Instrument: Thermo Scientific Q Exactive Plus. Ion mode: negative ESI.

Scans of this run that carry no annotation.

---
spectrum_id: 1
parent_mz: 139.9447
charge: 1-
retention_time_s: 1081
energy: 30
data:
- [86.0652, 17]
- [99.9258, 100]
- [107.8905, 17]
- [108.0065, 17]
- [108.0503, 20]

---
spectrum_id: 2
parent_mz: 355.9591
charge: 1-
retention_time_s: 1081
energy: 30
data:
- [73.9097, 8]
- [84.0094, 7]
- [84.9907, 100]
- [97.9627, 7]
- [112.9858, 15]
- [113.9835, 7]
- [151.9967, 39]
- [152.9777, 35]
- [220.9657, 18]
- [241.1975, 7]

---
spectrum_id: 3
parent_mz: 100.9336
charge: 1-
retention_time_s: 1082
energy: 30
data:
- [55.2941, 41]
- [55.4925, 46]
- [69.2423, 100]
- [92.4418, 39]
- [97.4399, 88]

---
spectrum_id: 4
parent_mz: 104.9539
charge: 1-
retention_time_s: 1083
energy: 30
data:
- [68.5663, 100]
- [79.9907, 25]
- [84.7766, 24]
- [97.4366, 30]
- [97.4417, 51]

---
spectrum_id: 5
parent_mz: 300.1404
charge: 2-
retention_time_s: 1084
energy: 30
data:
- [94.9252, 2]
- [96.9221, 5]
- [96.9599, 8]
- [97.4374, 6]
- [99.9258, 15]
- [100.9336, 5]
- [104.9539, 4]
- [112.9858, 4]
- [115.9208, 12]
- [116.9286, 8]
- [129.9364, 2]
- [143.9521, 13]
- [144.9238, 7]
- [157.9311, 3]
- [175.9420, 18]
- [186.9338, 9]
- [187.9419, 100]
- [188.9429, 8]
- [231.9319, 68]
- [232.9329, 6]
- [300.1413, 49]

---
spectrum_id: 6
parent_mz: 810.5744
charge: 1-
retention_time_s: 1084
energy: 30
data:
- [61.9883, 2]
- [78.9591, 88]
- [90.0594, 2]
- [90.0655, 5]
- [96.9696, 15]
- [112.9857, 6]
- [129.9759, 6]
- [241.0122, 68]
- [242.0156, 2]
- [259.0225, 36]
- [810.5741, 100]

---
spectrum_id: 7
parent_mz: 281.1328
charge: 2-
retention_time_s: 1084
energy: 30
data:
- [54.4311, 8]
- [56.8718, 8]
- [68.4527, 31]
- [80.0824, 9]
- [96.9600, 47]
- [97.4359, 9]
- [97.4413, 22]
- [110.0755, 9]
- [115.9208, 10]
- [149.3332, 8]
- [281.1320, 100]

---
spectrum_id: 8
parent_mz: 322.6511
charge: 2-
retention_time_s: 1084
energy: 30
data:
- [50.7199, 9]
- [68.2116, 52]
- [79.9573, 45]
- [87.8455, 10]
- [96.9604, 12]
- [97.4374, 24]
- [97.4429, 17]
- [102.9568, 39]
- [112.9861, 14]
- [126.2884, 10]
- [128.9886, 10]
- [140.8872, 13]
- [149.6690, 11]
- [169.6063, 10]
- [171.0118, 11]
- [186.9278, 27]
- [189.6366, 12]
- [254.9252, 17]
- [322.6509, 100]
- [402.2687, 37]
- [569.0610, 13]

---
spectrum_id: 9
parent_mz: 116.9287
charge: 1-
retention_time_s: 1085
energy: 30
data:
- [55.2921, 19]
- [61.2569, 21]
- [68.0608, 45]
- [68.0648, 100]
- [84.3758, 22]
- [97.4369, 46]
- [97.4432, 44]

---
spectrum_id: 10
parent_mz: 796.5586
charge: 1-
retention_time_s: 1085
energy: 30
data:
- [68.9953, 2]
- [78.9591, 68]
- [96.9600, 6]
- [96.9694, 9]
- [112.9854, 4]
- [143.9955, 2]
- [231.9860, 2]
- [241.0120, 45]
- [259.0225, 22]
- [542.3100, 2]
- [596.3832, 2]
- [796.5565, 100]

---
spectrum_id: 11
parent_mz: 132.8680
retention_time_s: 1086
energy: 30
data:
- [66.9787, 51]
- [117.8286, 46]
- [122.4672, 59]
- [132.8680, 100]

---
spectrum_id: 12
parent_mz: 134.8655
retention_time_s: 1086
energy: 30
data:
- [52.2744, 26]
- [67.3532, 29]
- [69.3807, 26]
- [69.5200, 69]
- [69.5291, 28]
- [74.6993, 26]
- [97.4378, 46]
- [134.8656, 100]

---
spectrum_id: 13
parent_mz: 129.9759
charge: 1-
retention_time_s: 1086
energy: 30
data:
- [61.8719, 85]
- [61.8758, 76]
- [70.6183, 100]
- [98.4416, 74]
- [111.6165, 91]
- [128.4716, 82]

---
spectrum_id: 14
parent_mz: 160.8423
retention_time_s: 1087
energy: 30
data:
- [125.8730, 2]
- [157.8632, 1]
- [160.8421, 100]

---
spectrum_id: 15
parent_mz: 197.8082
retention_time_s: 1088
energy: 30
data:
- [160.8421, 36]
- [162.8391, 95]
- [197.8080, 100]

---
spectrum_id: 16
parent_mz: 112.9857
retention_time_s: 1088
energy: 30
data:
- [51.9767, 47]
- [62.1217, 48]
- [62.6437, 46]
- [67.6692, 47]
- [69.3976, 100]
- [69.4012, 100]
- [76.6815, 45]
- [89.0346, 48]
- [97.4387, 46]

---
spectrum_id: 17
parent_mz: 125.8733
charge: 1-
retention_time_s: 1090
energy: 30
data:
- [79.4298, 100]
- [87.9416, 96]
- [93.8651, 93]
- [103.9006, 93]

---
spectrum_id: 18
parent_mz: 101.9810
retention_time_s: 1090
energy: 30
data:
- [57.1292, 89]
- [59.0001, 91]
- [72.4495, 100]

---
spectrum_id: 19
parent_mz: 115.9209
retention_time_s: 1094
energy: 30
data:
- [52.9696, 86]
- [83.6807, 100]
- [83.7767, 83]
- [92.7689, 85]

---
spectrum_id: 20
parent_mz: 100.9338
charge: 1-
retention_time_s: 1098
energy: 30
data:
- [55.9432, 90]
- [69.1085, 89]
- [74.2899, 92]
- [97.4367, 98]
- [97.4426, 100]
- [98.9401, 84]

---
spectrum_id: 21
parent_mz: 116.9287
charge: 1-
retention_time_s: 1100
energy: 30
data:
- [52.9903, 93]
- [82.6373, 84]
- [89.7150, 94]
- [93.0417, 100]

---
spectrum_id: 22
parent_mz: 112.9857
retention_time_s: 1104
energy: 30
data:
- [57.4796, 73]
- [75.8438, 75]
- [80.5044, 93]
- [87.0306, 86]
- [90.4549, 100]
- [97.4379, 90]

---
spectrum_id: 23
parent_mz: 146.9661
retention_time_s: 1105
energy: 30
data:
- [58.9590, 2]
- [61.9884, 100]
- [87.9252, 10]
- [90.9336, 5]
- [102.9488, 22]
- [123.9465, 6]

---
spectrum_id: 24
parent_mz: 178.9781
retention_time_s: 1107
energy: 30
data:
- [56.9403, 2]
- [57.9756, 4]
- [90.9981, 34]
- [101.0455, 3]
- [104.9280, 7]
- [134.9880, 100]
- [178.9777, 20]

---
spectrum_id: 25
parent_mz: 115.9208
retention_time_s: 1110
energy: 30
data:
- [58.7379, 88]
- [60.4826, 93]
- [61.3307, 100]
- [64.0843, 88]
- [71.8408, 98]

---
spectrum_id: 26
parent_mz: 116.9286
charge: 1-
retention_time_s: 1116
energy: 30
data:
- [58.7705, 84]
- [69.4308, 100]
- [76.9485, 79]
- [86.9641, 80]

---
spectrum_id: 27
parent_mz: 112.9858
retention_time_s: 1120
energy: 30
data:
- [51.0803, 90]
- [61.2846, 96]
- [97.9627, 96]
- [103.2348, 100]

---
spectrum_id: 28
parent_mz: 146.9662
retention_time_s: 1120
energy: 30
data:
- [61.9884, 100]
- [87.9254, 6]
- [90.9334, 4]
- [102.9487, 13]
- [123.9464, 4]

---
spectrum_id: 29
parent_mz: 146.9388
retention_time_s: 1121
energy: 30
data:
- [61.9884, 100]
- [87.9252, 6]
- [90.9334, 2]
- [102.9488, 14]
- [123.9465, 3]

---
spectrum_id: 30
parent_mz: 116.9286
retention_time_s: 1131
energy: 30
data:
- [87.2232, 100]
